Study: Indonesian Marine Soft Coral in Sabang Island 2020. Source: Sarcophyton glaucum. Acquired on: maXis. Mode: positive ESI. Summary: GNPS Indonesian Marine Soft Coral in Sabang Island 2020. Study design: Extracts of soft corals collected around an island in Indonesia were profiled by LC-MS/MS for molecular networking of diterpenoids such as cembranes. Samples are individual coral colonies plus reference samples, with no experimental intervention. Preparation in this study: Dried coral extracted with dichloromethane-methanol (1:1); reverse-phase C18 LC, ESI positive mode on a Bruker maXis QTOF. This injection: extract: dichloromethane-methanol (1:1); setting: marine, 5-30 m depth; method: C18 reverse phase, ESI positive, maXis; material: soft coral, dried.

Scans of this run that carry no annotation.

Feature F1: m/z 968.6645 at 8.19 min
mzs = { 968.6649, 544.3603, 545.3607, 562.3741, 104.0770, 563.3698, 314.0884, 546.3665, 184.0486, 564.3771, 642.3364, 252.1130, 709.5152, 71.0123, 301.1991, 229.1007, 546.2389, 371.1801, 264.2588, 299.1877, 966.6061, 132.0748 };
intensities = { 100, 57, 22, 17, 8, 7, 7, 5, 3, 2, 2, 2, 2, 2, 2, 2, 2, 2, 1, 1, 1, 1 };

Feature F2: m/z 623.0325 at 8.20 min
mzs = { 623.0315, 540.0046, 477.9852, 558.0148, 393.9640, 475.9904, 455.9829, 413.9698, 541.0073, 415.9659, 331.9425, 351.9499, 457.9788, 289.9294, 353.9483, 291.9261 };
intensities = { 100, 81, 31, 25, 17, 15, 14, 11, 11, 10, 9, 6, 5, 5, 4, 4 };

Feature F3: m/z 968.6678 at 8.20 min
mzs = { 968.6655, 544.3619, 545.3627, 562.3710, 314.0898, 104.0774, 132.0765, 563.3752, 546.3701, 184.0528, 564.3769, 99.0848, 965.5855, 86.0625, 315.0913, 966.8060, 966.6774, 545.2953, 651.3912, 661.4545, 564.4278, 583.4141 };
intensities = { 100, 58, 26, 23, 12, 8, 8, 8, 6, 4, 2, 2, 2, 2, 2, 2, 2, 2, 2, 2, 2, 1 };

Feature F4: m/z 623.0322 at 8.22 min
mzs = { 623.0311, 540.0043, 477.9848, 558.0145, 475.9904, 393.9633, 455.9824, 413.9712, 415.9658, 331.9440, 541.0096, 351.9510, 289.9314, 457.9798, 395.9606, 478.9858, 373.9545 };
intensities = { 100, 84, 33, 25, 20, 20, 17, 13, 11, 10, 8, 7, 5, 5, 5, 4, 4 };

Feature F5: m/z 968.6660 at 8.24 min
mzs = { 968.6678, 544.3601, 562.3741, 545.3637, 314.0892, 563.3713, 546.3655, 184.0522, 132.0751, 104.0748, 547.3642, 768.5992, 283.0122, 966.5929, 564.3801, 573.2991, 563.1594, 315.0898, 345.1629, 264.2634, 769.5964, 966.7354 };
intensities = { 100, 75, 26, 25, 9, 8, 5, 4, 4, 3, 3, 2, 2, 2, 2, 2, 2, 2, 2, 2, 2, 2 };

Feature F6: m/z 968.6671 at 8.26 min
mzs = { 968.6666, 544.3625, 545.3603, 562.3724, 314.0904, 104.0761, 563.3761, 546.3658, 184.0533, 132.0751, 768.5946, 966.5945, 315.0897, 313.2075, 138.0059, 709.5168, 965.6162, 97.0343, 797.5263 };
intensities = { 100, 73, 21, 17, 10, 7, 6, 4, 3, 3, 2, 2, 2, 2, 2, 2, 2, 2, 2 };

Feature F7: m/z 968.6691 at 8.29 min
mzs = { 968.6664, 544.3597, 545.3649, 562.3706, 104.0769, 314.0872, 563.3744, 132.0770, 546.3664, 564.3801, 184.0520, 359.1688, 624.3318, 449.2901, 454.2510, 768.5859, 451.2305, 530.3395, 343.2215, 538.2301, 146.9548, 369.0459 };
intensities = { 100, 55, 25, 24, 14, 9, 9, 6, 5, 4, 2, 2, 2, 2, 2, 2, 2, 2, 1, 1, 1, 1 };

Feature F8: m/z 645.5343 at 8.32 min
mzs = { 522.5203, 520.5052, 500.4811, 502.4957, 518.4907, 262.2386, 264.2528, 280.2504, 523.5230, 501.4809, 519.4921, 503.4971, 265.2565, 521.5118, 643.4379, 263.2452, 281.2512, 504.5014, 627.5218, 327.2200, 109.0714, 245.2102 };
intensities = { 100, 98, 92, 83, 77, 73, 73, 47, 35, 33, 22, 19, 18, 17, 15, 10, 9, 8, 8, 7, 7, 6 };

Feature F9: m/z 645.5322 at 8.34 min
mzs = { 520.5059, 522.5222, 502.4962, 264.2548, 518.4909, 500.4799, 280.2510, 262.2389, 521.5123, 503.4988, 501.4803, 519.4942, 523.5244, 643.4350, 265.2591, 327.2177, 256.2502, 263.2422, 245.2098, 95.0551, 504.4960, 642.4223 };
intensities = { 100, 97, 72, 67, 62, 61, 52, 45, 35, 34, 25, 23, 19, 18, 16, 13, 13, 11, 10, 8, 7, 6 };

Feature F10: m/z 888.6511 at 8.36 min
mzs = { 888.6505, 184.0521, 104.0765, 510.3878, 482.3548, 701.6042, 520.5058, 702.6129, 886.6299, 502.4956, 544.3195, 511.3922, 368.0393, 207.9810, 483.3542, 870.6465, 375.2798, 521.5106, 871.6545, 519.4965, 683.5947, 759.5309 };
intensities = { 100, 48, 47, 34, 24, 21, 17, 15, 13, 9, 9, 9, 8, 7, 7, 7, 7, 7, 6, 6, 5, 5 };

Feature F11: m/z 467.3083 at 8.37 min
mzs = { 181.0622, 467.3083, 182.0645, 350.0284, 184.8660, 327.2195, 241.1359, 71.0497 };
intensities = { 100, 51, 11, 6, 6, 4, 4, 4 };

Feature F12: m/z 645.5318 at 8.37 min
mzs = { 522.5225, 518.4908, 502.4936, 500.4789, 264.2531, 520.5024, 262.2384, 521.5122, 280.2485, 503.4983, 501.4876, 523.5270, 643.4293, 519.4976, 281.2506, 263.2406, 265.2559, 524.5284, 504.5107, 327.2213, 245.1346, 95.0527 };
intensities = { 100, 90, 71, 66, 61, 61, 52, 48, 36, 32, 32, 29, 26, 26, 18, 14, 11, 9, 8, 8, 8, 7 };

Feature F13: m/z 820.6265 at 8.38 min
mzs = { 184.0516, 759.5291, 820.6295, 818.6068, 343.2142, 760.5380, 635.5378, 146.9584, 591.4962, 592.4983, 341.2004, 818.7006, 185.0578, 383.3587, 86.0625, 639.5640, 640.5815, 761.5360, 613.5519, 128.1154, 124.9709, 818.5175 };
intensities = { 100, 18, 14, 11, 7, 7, 6, 6, 5, 5, 5, 4, 4, 4, 4, 4, 3, 3, 3, 3, 3, 3 };

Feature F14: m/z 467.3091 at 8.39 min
mzs = { 181.0621, 467.3096, 182.0650, 149.0321, 184.8701, 465.2251, 109.0716 };
intensities = { 100, 53, 8, 6, 4, 2, 2 };

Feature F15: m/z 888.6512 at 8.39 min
mzs = { 888.6501, 104.0766, 482.3573, 184.0523, 510.3877, 701.6070, 886.6279, 702.6147, 520.5048, 870.6400, 368.0437, 483.3598, 518.4888, 511.3971, 492.3756, 502.4943, 521.5024, 871.6384, 375.2829, 207.9799, 519.4932, 305.9634 };
intensities = { 100, 48, 39, 34, 25, 20, 16, 15, 14, 12, 11, 10, 10, 7, 7, 6, 6, 6, 5, 5, 5, 5 };

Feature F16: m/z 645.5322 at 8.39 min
mzs = { 500.4785, 522.5189, 502.4934, 518.4893, 520.5057, 264.2546, 262.2383, 280.2496, 501.4840, 521.5099, 523.5257, 643.4341, 519.4958, 503.4971, 281.2543, 265.2589, 263.2420, 504.5049, 126.0027, 359.2139, 341.1940, 256.2474 };
intensities = { 100, 94, 79, 73, 66, 60, 48, 43, 40, 38, 34, 32, 27, 19, 15, 12, 11, 9, 8, 7, 7, 7 };

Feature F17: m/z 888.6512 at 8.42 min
mzs = { 888.6467, 104.0765, 701.6077, 510.3922, 482.3562, 184.0515, 886.6287, 520.5034, 702.6139, 870.6437, 86.0619, 511.3956, 368.0420, 207.9804, 502.4880, 518.4918, 703.6109, 483.3596, 572.3442, 521.5073, 719.6295, 683.5927 };
intensities = { 100, 40, 33, 32, 27, 26, 17, 13, 13, 12, 9, 8, 7, 6, 6, 6, 6, 6, 6, 6, 5, 5 };

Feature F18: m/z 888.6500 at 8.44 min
mzs = { 888.6490, 104.0761, 184.0511, 701.6103, 482.3548, 510.3911, 520.5087, 886.6279, 702.6149, 871.6487, 207.9801, 511.3914, 870.6417, 502.4923, 375.2838, 483.3550, 518.4857, 368.0435, 683.5913, 519.4913, 572.3434, 818.6117 };
intensities = { 100, 51, 34, 28, 27, 22, 18, 13, 12, 11, 10, 9, 8, 8, 8, 8, 8, 8, 7, 7, 5, 5 };

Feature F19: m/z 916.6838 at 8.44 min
mzs = { 916.6805, 104.0760, 510.3916, 184.0510, 511.3907, 913.7363, 898.6608, 305.9662, 572.3480, 912.7324, 492.3784, 105.0790, 914.6743, 546.5208, 656.5751, 601.5216, 549.5442, 602.5129, 321.3059, 207.9840, 398.2955, 914.6141 };
intensities = { 100, 42, 42, 17, 16, 9, 9, 9, 7, 6, 6, 5, 5, 5, 5, 4, 4, 4, 4, 4, 4, 4 };

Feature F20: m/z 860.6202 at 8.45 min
mzs = { 860.6172, 482.3609, 104.0766, 184.0517, 483.3565, 842.6120, 484.3624, 843.6030, 544.3136, 673.5732, 85.0673, 464.3422, 858.6022, 415.3164, 265.3134, 790.5569, 545.3224, 691.5895, 756.5829, 99.0863, 857.5361, 344.7696 };
intensities = { 100, 45, 43, 24, 13, 9, 6, 6, 5, 5, 4, 4, 4, 4, 4, 4, 4, 4, 3, 3, 3, 3 };

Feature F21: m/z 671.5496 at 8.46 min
mzs = { 546.5198, 528.5108, 262.2400, 529.5155, 547.5304, 308.2807, 548.5386, 530.5186, 264.2567, 355.2175, 263.2422, 668.5805, 245.2109, 531.5362, 184.8690, 121.0734, 669.5648, 147.0933, 79.0197, 341.1969, 355.1740, 532.5151 };
intensities = { 100, 72, 64, 40, 34, 23, 16, 14, 13, 12, 10, 7, 7, 7, 7, 6, 6, 6, 6, 6, 6, 5 };

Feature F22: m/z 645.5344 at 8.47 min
mzs = { 522.5225, 520.5038, 518.4902, 500.4777, 502.4924, 262.2377, 280.2484, 264.2525, 643.4354, 523.5222, 501.4800, 519.4932, 503.5013, 521.5099, 263.2420, 504.5088, 642.9286, 281.2517, 357.1918, 341.1970, 334.3004, 256.2446 };
intensities = { 100, 88, 85, 77, 66, 56, 52, 49, 48, 31, 29, 26, 23, 16, 13, 13, 11, 11, 10, 10, 9, 8 };

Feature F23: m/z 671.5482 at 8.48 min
mzs = { 528.5118, 546.5220, 262.2360, 547.5268, 308.2818, 529.5135, 548.5390, 355.2135, 530.5222, 263.2391, 341.1914, 264.2528, 353.1662, 147.9878, 531.5285, 668.5207, 309.2846, 358.1916, 669.6166, 357.2006, 522.4155, 371.2141 };
intensities = { 100, 73, 41, 35, 25, 24, 22, 16, 13, 11, 7, 7, 7, 7, 6, 6, 6, 5, 5, 5, 5, 5 };

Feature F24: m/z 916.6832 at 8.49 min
mzs = { 916.6829, 510.3882, 104.0761, 184.0524, 511.3897, 912.7197, 305.9717, 572.3456, 898.6617, 625.2188, 492.3789, 530.5287, 639.2826, 913.7301, 899.6613, 590.3593, 914.6039, 343.2101, 548.5368, 207.9774, 493.2778, 179.0875 };
intensities = { 100, 64, 47, 36, 15, 10, 9, 7, 6, 6, 6, 5, 5, 5, 5, 5, 5, 5, 5, 4, 4, 4 };

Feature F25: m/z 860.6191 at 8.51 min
mzs = { 860.6186, 184.0527, 482.3553, 104.0761, 483.3648, 673.5862, 464.3472, 842.6025, 843.6072, 856.6683, 857.6727, 544.3163, 562.3262, 790.5696, 796.6241, 321.3052, 655.5708, 733.5267, 284.8012, 793.6078, 794.5917, 193.0600 };
intensities = { 100, 47, 39, 32, 16, 7, 6, 6, 6, 5, 5, 5, 5, 4, 4, 4, 4, 4, 4, 4, 3, 3 };

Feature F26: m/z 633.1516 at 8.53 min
mzs = { 633.1497, 224.0438, 356.0581, 357.0616, 301.0425, 361.0223, 631.4289, 355.0565, 299.0490, 486.4732, 327.2236, 343.0039, 151.0888, 168.0289, 349.1918, 505.4699, 223.0696, 225.0389, 371.0949, 372.0988, 358.0580, 160.9957 };
intensities = { 100, 2, 2, 2, 2, 2, 2, 1, 1, 1, 1, 1, 1, 1, 1, 1, 1, 1, 1, 1, 1, 1 };

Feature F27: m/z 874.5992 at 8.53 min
mzs = { 207.9785, 874.6009, 667.5964, 685.6098, 686.6150, 120.9387, 687.6214, 668.6038, 787.5641, 184.0541, 689.5751, 788.5802, 693.5789, 872.5983, 359.2932, 85.0677, 99.0871, 872.7351, 429.2668, 360.2898, 690.5875, 208.9859 };
intensities = { 100, 49, 26, 24, 20, 19, 18, 17, 17, 14, 12, 12, 9, 9, 8, 7, 6, 6, 6, 5, 5, 5 };

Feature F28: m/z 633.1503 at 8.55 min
mzs = { 633.1505, 631.4288, 631.3871, 376.2311, 184.8727, 226.9345, 173.0746, 327.2220, 223.0448, 345.1756, 300.0428, 329.2224, 371.0168, 162.8844 };
intensities = { 100, 7, 5, 4, 3, 3, 3, 2, 2, 2, 2, 2, 2, 2 };

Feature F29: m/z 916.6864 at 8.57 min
mzs = { 916.6819, 510.3921, 104.0766, 184.0512, 511.3943, 913.7337, 572.3485, 305.9655, 912.7394, 579.2588, 333.2270, 898.6788, 914.6208, 886.5608, 530.5327, 548.5345, 913.6549, 86.0621, 900.7051, 625.2193, 899.6754, 321.3047 };
intensities = { 100, 74, 49, 32, 17, 9, 9, 9, 8, 6, 6, 6, 6, 5, 5, 5, 5, 4, 4, 4, 4, 4 };

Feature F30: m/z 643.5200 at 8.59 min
mzs = { 518.4897, 520.5023, 500.4775, 522.5185, 502.4936, 262.2372, 519.4906, 264.2532, 501.4839, 521.5107, 280.2553, 263.2433, 503.5007, 641.4177, 361.2247, 516.4717, 200.9303, 625.5026, 245.2108, 640.5718, 231.1174, 500.3998 };
intensities = { 100, 68, 56, 37, 37, 36, 35, 25, 19, 17, 17, 15, 15, 14, 11, 8, 8, 7, 7, 7, 5, 5 };

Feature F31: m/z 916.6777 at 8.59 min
mzs = { 916.6843, 510.3864, 104.0767, 184.0515, 511.3937, 898.6724, 625.2252, 305.9711, 639.2835, 912.7282, 572.3492, 154.9871, 653.5466, 914.7394, 493.2767, 899.6717, 913.7403, 914.6296, 548.5405, 549.5330, 492.3765, 827.5632 };
intensities = { 100, 48, 38, 27, 17, 13, 8, 8, 8, 8, 8, 6, 5, 5, 5, 5, 5, 5, 4, 4, 4, 4 };

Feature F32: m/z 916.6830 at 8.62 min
mzs = { 916.6880, 510.3890, 104.0769, 184.0506, 511.3911, 898.6769, 572.3514, 912.7347, 493.2759, 914.6306, 913.7338, 305.9702, 216.9036, 71.0483, 625.2214, 831.5235, 899.6707, 639.2684, 655.5693, 913.5759, 264.2531, 590.3524 };
intensities = { 100, 52, 41, 28, 17, 10, 10, 9, 8, 7, 7, 6, 5, 5, 5, 5, 5, 5, 5, 5, 4, 4 };

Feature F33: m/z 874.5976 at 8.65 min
mzs = { 207.9797, 667.6029, 874.5966, 686.6212, 685.6158, 668.6042, 787.5686, 208.9822, 71.0499, 689.5740, 788.5656, 687.6170, 120.9375, 429.2660, 85.0669, 871.6385, 145.0773, 669.6090, 872.5983, 433.3221, 184.0500, 127.1213 };
intensities = { 100, 31, 31, 19, 19, 18, 10, 9, 9, 8, 7, 7, 7, 6, 5, 5, 5, 5, 5, 4, 4, 4 };

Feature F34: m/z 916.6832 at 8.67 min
mzs = { 916.6830, 510.3892, 104.0762, 184.0512, 511.3933, 305.9761, 493.2772, 898.6734, 913.7482, 492.3798, 572.3476, 912.7386, 914.7477, 639.2850, 494.2777, 579.2576, 899.6793, 86.0650, 601.5178, 185.0605, 548.5430, 625.2269 };
intensities = { 100, 60, 54, 30, 21, 14, 13, 9, 9, 8, 8, 7, 6, 6, 6, 6, 6, 5, 5, 5, 5, 5 };

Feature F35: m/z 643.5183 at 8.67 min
mzs = { 518.4913, 500.4775, 262.2384, 520.5050, 502.4961, 522.5219, 519.4934, 264.2537, 501.4831, 280.2497, 503.4945, 475.3162, 521.5099, 327.2207, 357.1931, 341.1981, 355.1815, 281.2553, 263.2407, 109.0705, 359.2055, 256.2432 };
intensities = { 100, 85, 65, 65, 56, 40, 37, 37, 37, 34, 26, 22, 19, 11, 10, 10, 9, 9, 8, 8, 7, 7 };

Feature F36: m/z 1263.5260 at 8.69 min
mzs = { 1263.5245, 331.1819, 104.0753 };
intensities = { 100, 2, 2 };

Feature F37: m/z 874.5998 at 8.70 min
mzs = { 207.9786, 874.6012, 686.6213, 667.6023, 685.6156, 668.6131, 85.0673, 184.0505, 787.5667, 788.5672, 690.6108, 872.6222, 120.9395, 872.5804, 687.6160, 689.5893, 871.7346, 128.1160, 359.2871, 871.5866, 746.5689, 818.6100 };
intensities = { 100, 34, 21, 21, 19, 15, 11, 11, 9, 9, 6, 6, 6, 5, 4, 4, 4, 4, 4, 3, 3, 3 };

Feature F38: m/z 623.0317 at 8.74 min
mzs = { 623.0316, 540.0036, 477.9844, 558.0150, 393.9638, 475.9896, 455.9825, 415.9661, 413.9710, 541.0062, 331.9421, 351.9509, 289.9300, 457.9792, 269.9217 };
intensities = { 100, 74, 28, 24, 15, 15, 13, 11, 9, 8, 8, 6, 4, 4, 4 };

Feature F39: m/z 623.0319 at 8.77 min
mzs = { 623.0319, 540.0043, 477.9856, 558.0148, 393.9635, 475.9891, 455.9822, 541.0074, 413.9707, 415.9654, 331.9427, 351.9513, 457.9784, 289.9290, 478.9866 };
intensities = { 100, 79, 29, 25, 17, 16, 15, 10, 10, 10, 9, 6, 5, 5, 3 };

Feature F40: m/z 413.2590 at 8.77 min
mzs = { 413.2590, 301.1295, 170.9825, 188.9943, 302.1281, 184.0517, 356.3805, 158.9688, 219.9702 };
intensities = { 100, 76, 17, 17, 13, 9, 9, 5, 4 };

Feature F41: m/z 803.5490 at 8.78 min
mzs = { 413.2600, 414.2644, 184.0516, 800.6078, 801.6144, 301.1285, 104.0764, 415.2700, 667.6054, 415.3073, 170.9820, 132.0743, 392.2850, 196.0538, 185.0543 };
intensities = { 100, 38, 26, 22, 15, 14, 5, 4, 4, 4, 3, 3, 2, 2, 2 };

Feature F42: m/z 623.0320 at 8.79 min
mzs = { 623.0322, 540.0046, 477.9847, 558.0145, 393.9635, 475.9900, 455.9831, 413.9706, 415.9659, 331.9436, 541.0051, 289.9305, 351.9489, 457.9790, 353.9469, 478.9848, 269.9235, 395.9595, 287.9341, 291.9259 };
intensities = { 100, 79, 31, 23, 19, 17, 14, 12, 12, 10, 9, 7, 6, 6, 4, 4, 4, 4, 4, 3 };

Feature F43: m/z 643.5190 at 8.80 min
mzs = { 500.4803, 518.4897, 262.2383, 519.4949, 501.4834, 502.4932, 361.2266, 520.5059, 280.2503, 263.2429, 264.2508, 522.5208, 503.4968, 521.5062, 641.4193, 325.2024, 281.2531, 265.2544, 343.2119, 126.0046, 83.0512, 504.4988 };
intensities = { 100, 90, 86, 45, 40, 33, 31, 31, 26, 19, 17, 16, 8, 8, 6, 6, 6, 5, 5, 5, 5, 5 };

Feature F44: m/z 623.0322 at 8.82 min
mzs = { 623.0314, 540.0037, 477.9850, 558.0151, 475.9882, 393.9623, 455.9823, 413.9698, 415.9661, 331.9433, 541.0054, 351.9514, 289.9285, 457.9792, 395.9589, 478.9796, 269.9224, 287.9333, 290.9130, 353.9466 };
intensities = { 100, 85, 31, 27, 19, 18, 17, 14, 12, 10, 9, 7, 7, 5, 4, 4, 4, 4, 4, 4 };

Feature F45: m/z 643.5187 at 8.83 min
mzs = { 500.4792, 518.4893, 262.2383, 519.4935, 501.4836, 280.2503, 502.4934, 520.5024, 263.2430, 264.2535, 522.5224, 95.0534, 521.5053, 625.5076, 355.1772, 641.4149, 281.2554, 119.0561, 245.2092, 256.2475, 359.2130, 334.2974 };
intensities = { 100, 93, 64, 37, 35, 31, 24, 18, 17, 17, 7, 6, 5, 5, 5, 5, 4, 4, 4, 4, 3, 3 };

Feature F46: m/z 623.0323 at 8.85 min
mzs = { 623.0311, 540.0031, 477.9847, 558.0153, 393.9627, 475.9894, 455.9838, 415.9659, 413.9700, 331.9435, 351.9505, 541.0051, 289.9286, 269.9220, 457.9790, 478.9855, 353.9438, 311.9360, 395.9574 };
intensities = { 100, 86, 34, 26, 19, 18, 16, 13, 11, 11, 9, 8, 6, 5, 5, 4, 4, 4, 4 };

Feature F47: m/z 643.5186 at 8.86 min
mzs = { 518.4896, 500.4791, 262.2377, 519.4952, 501.4835, 280.2484, 520.5057, 263.2416, 502.4912, 281.2529, 522.5231, 264.2533, 256.2458, 133.0747, 334.3030, 341.2002, 625.5027, 343.2142, 521.4999, 503.4940, 359.2122, 95.0529 };
intensities = { 100, 99, 70, 42, 37, 29, 19, 17, 17, 9, 8, 7, 5, 4, 4, 4, 4, 4, 4, 4, 3, 3 };

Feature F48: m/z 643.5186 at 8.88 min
mzs = { 518.4894, 500.4778, 262.2376, 519.4941, 501.4836, 280.2501, 502.4928, 263.2408, 520.5016, 264.2526, 522.5171, 641.4204, 359.2109, 245.2104, 625.5071, 334.3023, 281.2538, 503.4950, 95.0528, 81.0337, 119.0569, 126.0026 };
intensities = { 100, 100, 62, 38, 33, 30, 17, 15, 12, 10, 6, 5, 5, 4, 4, 4, 4, 4, 4, 4, 4, 4 };

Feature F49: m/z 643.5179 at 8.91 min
mzs = { 518.4905, 500.4788, 262.2381, 501.4836, 519.4942, 280.2500, 502.4919, 263.2417, 520.5036, 281.2522, 522.5201, 264.2498, 625.5022, 245.2108, 126.0042, 95.0536, 256.2493, 641.4208, 334.3024, 503.4947, 133.0755, 119.0570 };
intensities = { 100, 99, 60, 43, 38, 28, 16, 15, 13, 7, 7, 6, 5, 4, 4, 4, 3, 3, 3, 3, 3, 3 };

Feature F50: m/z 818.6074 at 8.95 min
mzs = { 759.5338, 184.0519, 818.6069, 760.5362, 635.5391, 146.9567, 636.5438, 761.5388, 613.5540, 614.5573, 86.0634, 816.6006, 637.5316, 185.0541, 383.3584, 757.5150, 128.1162, 758.5181, 164.9679 };
intensities = { 100, 70, 67, 45, 29, 25, 17, 10, 10, 9, 8, 4, 4, 3, 3, 3, 2, 2, 2 };

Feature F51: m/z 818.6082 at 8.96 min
mzs = { 759.5325, 818.6100, 184.0522, 760.5380, 635.5377, 146.9567, 636.5388, 613.5542, 761.5403, 86.0642, 614.5583, 185.0567, 383.3622, 128.1169, 637.5458, 816.5896, 85.0681, 762.5423, 624.5704, 125.1056, 71.0463, 757.5198 };
intensities = { 100, 69, 68, 54, 27, 21, 19, 16, 14, 9, 8, 8, 4, 4, 4, 3, 3, 3, 3, 2, 2, 2 };

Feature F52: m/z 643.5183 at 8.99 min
mzs = { 518.4900, 500.4791, 262.2379, 501.4822, 519.4931, 280.2496, 263.2407, 520.4993, 502.4878, 625.5052, 334.2990, 281.2541, 264.2489, 95.0529, 522.5258, 126.0026, 256.2477, 109.0715, 245.2109, 133.0761, 521.5037 };
intensities = { 100, 91, 63, 37, 37, 25, 13, 12, 9, 5, 4, 3, 3, 3, 3, 3, 3, 3, 3, 2, 2 };

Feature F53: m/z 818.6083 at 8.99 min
mzs = { 759.5329, 818.6080, 184.0519, 760.5363, 635.5380, 146.9564, 761.5441, 636.5406, 613.5562, 614.5561, 86.0644, 637.5424, 183.1934, 113.1021 };
intensities = { 100, 74, 53, 53, 27, 26, 15, 13, 10, 7, 4, 3, 2, 2 };

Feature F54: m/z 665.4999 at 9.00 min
mzs = { 147.9879, 540.4740, 665.5009, 558.4836, 541.4764, 559.4865, 129.9756, 538.5182, 622.0227, 663.4603, 560.4894, 662.4474, 542.4714, 300.2753, 101.9406, 184.8670, 539.5291, 111.0887, 623.0419, 312.2829, 496.2682, 500.4707 };
intensities = { 100, 91, 86, 85, 38, 30, 27, 20, 15, 13, 11, 10, 9, 6, 5, 5, 5, 4, 4, 4, 4, 4 };

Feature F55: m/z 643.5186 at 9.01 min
mzs = { 518.4899, 500.4799, 262.2382, 501.4832, 519.4937, 280.2498, 263.2415, 502.4897, 520.4999, 256.2484, 281.2526, 625.5077, 334.2986, 95.0525, 264.2527, 126.0053, 245.2121, 83.0518, 119.0567, 133.0746, 97.0688, 147.0909 };
intensities = { 100, 97, 66, 40, 38, 30, 14, 10, 9, 5, 5, 4, 4, 4, 3, 3, 3, 3, 3, 3, 2, 2 };

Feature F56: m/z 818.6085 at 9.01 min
mzs = { 759.5331, 818.6074, 760.5377, 184.0520, 146.9567, 635.5381, 636.5403, 761.5413, 613.5560, 614.5614, 86.0626, 762.5408, 615.5676, 637.5436, 85.0670 };
intensities = { 100, 68, 50, 49, 29, 26, 16, 15, 11, 8, 6, 3, 3, 3, 2 };

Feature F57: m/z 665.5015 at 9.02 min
mzs = { 665.4996, 540.4743, 558.4813, 147.9881, 541.4767, 559.4865, 538.5186, 663.4498, 622.0259, 377.2198, 129.9744, 542.4783, 539.5203, 560.4875, 662.4485, 300.2742, 327.2191, 159.0934, 282.2691, 518.4851, 184.8703, 163.0933 };
intensities = { 100, 91, 85, 79, 49, 36, 27, 16, 16, 12, 12, 10, 10, 9, 9, 7, 6, 6, 5, 5, 4, 4 };

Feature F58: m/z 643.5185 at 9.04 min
mzs = { 500.4791, 518.4902, 262.2376, 501.4821, 519.4926, 280.2498, 263.2411, 520.5007, 502.4885, 281.2537, 95.0539, 625.5064, 264.2507, 126.0034, 334.3000, 256.2485, 245.2089, 109.0695, 133.0744, 111.0874, 119.0550, 626.5121 };
intensities = { 100, 98, 79, 42, 39, 30, 14, 11, 10, 6, 5, 4, 4, 4, 4, 4, 3, 3, 3, 2, 2, 2 };

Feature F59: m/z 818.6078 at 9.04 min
mzs = { 759.5327, 818.6089, 760.5364, 184.0513, 635.5377, 146.9565, 636.5418, 613.5597, 761.5366, 614.5613, 86.0622, 637.5451, 164.9700, 85.0672, 762.5494, 383.3597, 128.1164 };
intensities = { 100, 67, 49, 42, 30, 27, 14, 14, 11, 7, 6, 3, 3, 3, 3, 3, 2 };

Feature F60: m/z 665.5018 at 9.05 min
mzs = { 665.4994, 540.4724, 558.4814, 147.9885, 541.4772, 559.4855, 662.4470, 663.4553, 538.5180, 622.0330, 129.9755, 542.4825, 300.2774, 560.4933, 539.5184, 284.8052, 375.2046, 376.2116, 283.2672, 647.4871, 495.2589, 661.4420 };
intensities = { 100, 99, 88, 87, 48, 37, 36, 27, 17, 17, 17, 15, 12, 10, 9, 8, 7, 6, 5, 5, 5, 5 };

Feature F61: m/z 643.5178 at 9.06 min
mzs = { 500.4793, 518.4898, 262.2378, 501.4824, 519.4935, 280.2499, 263.2411, 520.4997, 502.4866, 334.3023, 281.2539, 264.2520, 256.2469, 625.5049, 95.0530, 245.2086, 133.0745, 121.0734, 126.0028, 119.0558, 97.0696, 626.5103 };
intensities = { 100, 97, 67, 40, 39, 28, 16, 9, 9, 6, 6, 5, 5, 4, 3, 3, 3, 3, 2, 2, 2, 2 };

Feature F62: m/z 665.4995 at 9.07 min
mzs = { 558.4827, 540.4726, 665.4994, 147.9883, 559.4846, 662.4481, 663.4530, 541.4741, 538.5160, 622.0281, 542.4705, 539.5246, 377.2259, 184.8668, 129.9751, 373.1909, 560.4940, 376.2108, 375.2010, 300.2800, 148.9953, 256.2439 };
intensities = { 100, 95, 93, 86, 36, 36, 36, 30, 26, 23, 11, 10, 10, 9, 9, 9, 9, 8, 6, 6, 6, 6 };

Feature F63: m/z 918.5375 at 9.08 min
mzs = { 305.9687, 918.5316, 916.6841, 510.3891, 104.0767, 306.9701, 184.0521, 625.2209, 616.3023, 885.5497, 639.2884, 626.2219, 886.5674, 617.3096, 303.9720, 643.2313, 607.2584, 307.9728, 511.3889, 627.2104, 816.5925, 898.6729 };
intensities = { 100, 70, 48, 28, 26, 25, 22, 18, 18, 10, 9, 9, 8, 7, 7, 7, 7, 7, 6, 6, 5, 5 };
